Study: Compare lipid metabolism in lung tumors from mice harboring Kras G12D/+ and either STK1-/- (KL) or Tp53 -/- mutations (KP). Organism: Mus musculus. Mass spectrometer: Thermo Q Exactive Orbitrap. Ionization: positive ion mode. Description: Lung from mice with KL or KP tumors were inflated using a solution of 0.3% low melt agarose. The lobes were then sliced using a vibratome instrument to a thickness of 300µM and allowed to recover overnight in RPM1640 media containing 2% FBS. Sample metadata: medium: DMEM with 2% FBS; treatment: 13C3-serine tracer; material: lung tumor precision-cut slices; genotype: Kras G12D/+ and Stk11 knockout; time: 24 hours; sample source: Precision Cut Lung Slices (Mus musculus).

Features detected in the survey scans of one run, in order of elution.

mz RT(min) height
850.521 8.34 1.8e6
878.538 8.34 1.3e6
708.421 8.34 1.7e6
801.490 8.36 6.4e5
761.496 8.37 2.0e6
698.439 8.37 1.2e6
1005.688 8.37 6.4e5
886.545 8.39 9.6e5
963.642 8.40 3.6e6
504.306 8.40 3.5e6
985.624 8.40 8.8e5
680.450 8.41 2.1e6
722.437 8.41 1.4e6
523.325 8.43 2.5e6
669.332 8.43 1.0e6
626.382 8.43 6.4e5
665.460 8.44 8.8e5
660.505 8.44 7.4e5
683.544 8.46 2.8e6
550.387 8.48 1.6e6
762.529 8.49 1.5e6
666.471 8.50 9.8e5
716.531 8.51 7.6e5
774.492 8.52 1.0e6
778.524 8.52 8.7e5
721.487 8.52 8.1e5
658.408 8.52 7.1e5
810.492 8.54 8.0e5
543.419 8.55 2.6e6
605.478 8.56 7.2e5
678.471 8.61 1.8e6
674.439 8.64 1.5e6
672.505 8.64 1.2e6
799.474 8.64 8.0e5
672.460 8.64 7.1e5
777.492 8.65 2.2e6
802.523 8.65 7.1e5
628.397 8.68 7.4e5
712.455 8.69 3.9e6
854.554 8.69 3.4e6
760.512 8.71 2.3e6
734.437 8.71 1.3e6
804.539 8.71 1.3e6
825.695 8.72 1.2e6
876.538 8.72 1.2e6
782.495 8.72 1.1e6
849.694 8.73 3.8e6
868.532 8.73 1.7e6
710.437 8.73 9.2e5
788.544 8.74 2.5e6
688.455 8.74 1.8e6
826.523 8.74 1.3e6
810.527 8.74 1.2e6
892.532 8.74 8.4e5
748.452 8.75 1.1e6
812.508 8.75 7.3e5
726.471 8.75 3.0e6
530.358 8.75 7.2e5
870.549 8.76 2.9e6
565.400 8.77 3.0e6
508.376 8.78 2.8e6
803.658 8.78 7.0e5
538.387 8.79 1.7e6
794.533 8.79 1.5e6
542.412 8.79 6.7e5
508.413 8.80 1.7e6
714.471 8.80 6.9e5
852.538 8.81 5.6e6
510.392 8.82 3.3e6
786.492 8.82 8.0e5
874.521 8.82 8.0e5
646.408 8.82 8.2e5
672.460 8.83 9.7e5
788.508 8.83 7.9e5
846.549 8.85 3.6e6
795.537 8.86 6.9e5
501.371 8.87 1.9e6
523.353 8.88 6.7e5
728.487 8.89 7.9e5
686.475 8.89 8.2e5
850.521 8.90 2.5e6
610.387 8.90 1.2e6
786.528 8.93 2.3e6
642.413 8.94 1.0e6
654.332 8.94 8.7e5
771.646 8.96 1.7e6
793.628 8.96 8.2e5
762.529 9.00 1.2e6
720.518 9.00 1.1e6
738.471 9.03 1.1e6
714.471 9.04 8.5e5
503.371 9.06 1.0e6
760.512 9.08 2.2e6
834.527 9.08 9.9e5
897.512 9.13 8.1e5
573.488 9.14 1.5e6
731.571 9.14 8.8e5
856.570 9.16 1.7e6
796.533 9.16 7.8e5
761.497 9.20 3.4e6
